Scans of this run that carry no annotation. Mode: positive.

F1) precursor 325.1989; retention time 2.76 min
57.9331	2
70.0658	5
77.0339	2
79.9040	3
83.0500	2
92.9321	2
95.0496	5
97.0651	2
99.0446	4
101.0600	3
105.0704	2
109.0651	3
116.0708	4
123.0807	6
125.0962	3
129.9410	2
142.1626	2
165.0908	2
190.9295	2
193.0560	2
289.1801	3
303.9211	3
305.1435	2
325.1984	100

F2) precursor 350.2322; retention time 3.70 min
69.8916	4
74.0971	8
80.9484	5
99.0444	5
99.0809	5
100.9844	4
110.8525	4
111.0070	4
113.0602	4
126.8949	4
153.0910	4
194.1151	11
234.8163	4
250.1413	12
274.9620	6
283.0891	12
350.2299	100

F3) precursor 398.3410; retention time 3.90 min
50.9944	4
71.0863	16
85.1017	13
91.8889	6
101.0603	9
111.0446	13
147.0654	7
171.2147	6
276.8852	6
303.1225	7
304.1426	7
398.3421	100

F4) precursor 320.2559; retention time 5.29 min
72.9345	2
81.0190	2
91.8880	3
101.1159	3
109.1017	4
123.1168	2
126.9743	2
127.8629	3
149.1327	4
197.1694	3
250.9261	2
282.9775	3
288.7562	3
290.7835	3
303.2317	3
320.2564	100

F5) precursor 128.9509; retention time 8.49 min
77.9993	11
86.0069	7
87.0045	100
96.0098	9
111.9686	5
113.9639	76

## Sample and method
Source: Homo sapiens
Instrument: Q Exactive
Study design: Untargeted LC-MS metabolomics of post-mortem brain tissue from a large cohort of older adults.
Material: brain tissue
Title: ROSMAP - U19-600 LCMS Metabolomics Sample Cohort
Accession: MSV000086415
